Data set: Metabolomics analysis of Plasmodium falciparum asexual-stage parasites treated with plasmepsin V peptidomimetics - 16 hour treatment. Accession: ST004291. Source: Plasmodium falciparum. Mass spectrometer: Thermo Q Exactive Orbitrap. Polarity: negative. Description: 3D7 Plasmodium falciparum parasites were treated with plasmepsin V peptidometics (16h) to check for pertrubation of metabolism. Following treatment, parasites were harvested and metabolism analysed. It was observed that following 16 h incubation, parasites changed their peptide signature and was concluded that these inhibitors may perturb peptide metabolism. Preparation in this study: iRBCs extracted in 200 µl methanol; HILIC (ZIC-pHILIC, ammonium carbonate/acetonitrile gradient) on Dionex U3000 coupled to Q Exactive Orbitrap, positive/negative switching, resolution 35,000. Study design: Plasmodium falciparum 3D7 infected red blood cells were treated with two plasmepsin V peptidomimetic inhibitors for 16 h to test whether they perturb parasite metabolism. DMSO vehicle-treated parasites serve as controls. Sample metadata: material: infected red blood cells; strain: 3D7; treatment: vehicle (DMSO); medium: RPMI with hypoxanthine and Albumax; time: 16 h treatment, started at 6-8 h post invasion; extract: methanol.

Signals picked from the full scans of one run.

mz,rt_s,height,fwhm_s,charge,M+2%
440.771,929,9.1e4,50,-,-
586.709,929,9.0e4,24,-,-
171.041,929,7.2e4,14,-,-
594.664,929,6.9e4,13,-,-
420.800,929,6.8e4,33,-,-
444.816,929,5.7e4,13,-,-
588.706,929,4.8e4,17,-,-
638.687,930,2.3e5,50,-,-
117.963,930,2.1e5,84,-,-
725.622,930,7.9e4,17,-,-
101.061,930,5.5e4,10,-,-
117.019,931,2.2e5,16,-,-
116.946,931,1.2e5,4,-,-
776.600,931,9.6e4,32,-,-
624.667,931,9.6e4,37,-,-
160.927,931,8.4e4,6,-,-
914.509,931,5.6e4,5,-,-
236.822,931,4.8e4,14,-,-
140.979,931,4.7e4,16,-,-
360.862,932,2.7e5,48,-,-
612.643,932,2.2e5,56,-,-
276.854,932,1.1e5,67,-,-
340.814,932,9.4e4,42,-,-
267.039,932,7.8e4,13,-,-
475.730,932,5.9e4,14,-,-
593.665,932,5.3e4,27,-,-
131.083,933,1.5e5,14,-,-
525.707,933,1.2e5,39,-,-
640.684,933,6.5e4,8,-,-
524.708,934,1.3e5,45,-,-
212.044,934,1.3e5,13,-,-
141.974,934,1.0e5,17,-,-
656.664,934,9.1e4,21,-,-
334.126,934,9.0e4,12,-,-
568.653,934,8.8e4,43,-,-
358.800,934,8.4e4,70,-,-
752.554,934,7.7e4,18,-,-
236.836,934,6.7e4,8,-,-
116.977,934,5.2e4,5,-,-
256.870,934,1.4e5,46,-,-
652.597,934,1.0e5,50,-,-
655.667,934,8.3e4,35,-,-
737.645,934,5.8e4,28,-,-
898.603,934,5.0e4,7,-,-
233.934,934,5.0e4,13,-,-
598.732,935,1.9e5,49,-,-
774.601,935,1.3e5,39,-,-
850.515,935,9.7e4,41,-,-
174.924,935,9.4e4,45,-,-
362.861,935,7.3e4,36,-,-
540.727,935,6.3e4,27,-,-
838.601,936,1.0e5,36,-,-
276.066,936,7.9e4,12,-,-
184.986,936,7.9e4,13,-,-
507.728,936,4.6e4,14,-,-
556.372,937,2.3e5,15,1,-
140.012,937,2.3e5,18,-,-
98.949,937,1.5e5,58,-,-
698.690,937,1.2e5,35,-,-
500.772,937,1.1e5,44,-,-
279.904,937,1.0e5,13,-,-
266.011,937,6.4e4,17,-,-
617.712,937,5.9e4,11,-,-
912.514,937,5.8e4,13,-,-
239.968,937,5.7e4,14,-,-
341.904,937,4.9e4,12,-,-
160.002,938,2.3e5,17,-,-
116.974,938,1.5e5,6,-,-
118.964,938,1.4e5,82,-,-
379.860,938,1.1e5,11,-,-
555.709,938,9.3e4,22,-,-
330.204,938,8.5e4,16,-,-
782.544,938,8.5e4,18,1,-
197.958,938,8.0e4,13,-,-
241.948,938,6.7e4,14,-,-
218.914,939,2.4e5,65,-,-
247.034,939,1.6e5,12,-,-
505.731,939,1.1e5,24,-,-
134.970,939,9.8e4,66,-,-
141.991,939,7.9e4,14,-,-
890.468,939,7.8e4,25,-,-
852.513,939,7.0e4,37,-,-
800.643,939,5.8e4,13,-,-
676.643,940,2.3e5,44,-,-
476.728,940,1.9e5,57,-,-
575.687,940,1.3e5,37,-,-
836.604,940,1.2e5,44,-,-
600.730,940,9.2e4,41,-,-
798.645,940,7.9e4,41,-,-
876.557,940,7.6e4,14,-,-
694.621,940,7.2e4,6,1,-
724.624,940,7.1e4,14,-,-
325.185,940,5.6e4,10,-,-
613.644,940,5.6e4,5,-,-
687.665,940,5.4e4,10,-,-
926.423,940,5.2e4,5,-,-
663.621,940,5.2e4,17,-,-
678.641,940,4.9e4,17,-,-
177.932,941,2.4e5,56,-,-
738.643,941,1.4e5,42,-,-
587.708,941,7.7e4,20,1,-
479.816,941,6.7e4,11,-,-
441.860,941,6.2e4,8,-,-
825.578,941,6.1e4,7,-,-
557.707,941,4.7e4,7,-,-
736.645,942,2.0e5,49,-,-
432.738,942,1.9e5,54,-,-
506.729,942,1.0e5,36,-,-
888.470,942,6.4e4,43,-,-
105.936,942,6.2e4,8,-,-
806.600,942,6.0e4,13,-,-
375.777,942,4.9e4,19,-,-
262.903,943,2.5e5,62,-,-
712.601,943,1.9e5,46,-,-
229.012,943,1.8e5,19,-,-
714.599,943,1.4e5,40,-,-
392.784,943,1.3e5,50,-,-
606.686,943,1.1e5,41,-,-
814.555,943,8.9e4,41,-,-
605.687,943,8.4e4,37,-,-
657.665,943,6.2e4,16,-,-
976.509,943,5.9e4,4,-,-
160.968,943,5.9e4,15,-,-
179.930,943,4.8e4,14,-,-
744.601,943,4.7e4,17,-,-
467.775,943,4.7e4,9,-,-
928.422,943,4.7e4,8,-,-
162.954,944,1.7e5,88,-,-
97.984,944,1.0e5,12,-,-
437.777,944,9.1e4,52,-,-
486.753,944,8.9e4,23,-,-
788.513,944,7.5e4,13,-,-
236.886,944,6.1e4,18,-,-
296.824,944,5.1e4,8,-,-
740.643,944,4.6e4,4,-,-
400.817,945,2.8e5,57,-,-
498.774,945,2.8e5,49,-,-
240.857,945,1.6e5,47,-,-
239.863,945,6.2e4,31,-,-
790.510,945,5.4e4,13,-,-
857.582,945,4.6e4,6,-,-
269.088,946,8.0e4,15,-,-
160.931,946,6.6e4,10,-,-
705.646,946,6.5e4,13,-,-
713.600,946,5.6e4,9,-,-
650.598,947,1.3e5,53,-,-
750.557,947,8.7e4,23,-,-
526.707,947,6.9e4,4,-,-
236.836,947,6.2e4,7,-,-
516.683,947,5.1e4,23,-,-
795.578,947,4.8e4,9,-,-
682.601,947,4.6e4,9,-,-
116.951,948,1.7e5,31,-,-
626.665,948,6.8e4,8,-,-
700.687,948,6.0e4,21,-,-
837.601,948,5.1e4,6,-,-
906.559,948,4.7e4,7,-,-
237.865,949,2.6e5,52,-,-
874.559,949,9.1e4,33,-,-
726.620,949,4.7e4,19,-,-
354.827,949,4.7e4,12,-,-
394.782,950,4.8e4,20,-,-
116.946,951,1.9e5,5,-,-
116.976,951,1.7e5,5,-,-
592.679,951,6.0e4,8,-,-
116.969,952,1.4e5,12,-,-
160.928,952,1.2e5,4,-,-
160.964,952,1.1e5,58,-,-
160.976,952,1.1e5,5,-,-
542.698,952,5.7e4,6,-,-
548.660,953,1.4e5,11,-,-
650.615,953,8.9e4,6,-,-
643.647,953,7.0e4,9,-,-
886.495,953,5.2e4,6,-,-
510.705,954,1.6e5,62,-,-
116.944,954,1.3e5,24,-,-
712.614,954,9.7e4,4,-,-
550.660,954,9.1e4,49,-,-
772.622,954,5.4e4,8,-,-
848.539,954,5.3e4,9,-,-
924.456,954,4.7e4,5,-,-
572.708,955,1.4e5,62,-,-
648.623,955,1.2e5,9,-,-
610.664,955,1.2e5,8,1,42
710.623,955,1.1e5,12,-,-
412.748,955,1.1e5,36,-,-
384.771,955,6.6e4,7,-,-
711.617,955,6.3e4,5,-,-
642.658,955,5.2e4,9,-,-
466.716,956,1.2e5,45,-,-
206.947,956,9.1e4,19,-,-
884.515,956,5.9e4,4,-,-
546.681,957,1.7e5,28,-,-
317.058,957,1.3e5,14,-,-
434.795,957,9.6e4,21,-,-
958.447,957,6.8e4,7,-,-
169.098,957,5.9e4,30,-,-
208.903,957,5.0e4,15,-,-
615.644,957,4.9e4,6,-,-
273.841,957,4.6e4,11,-,-
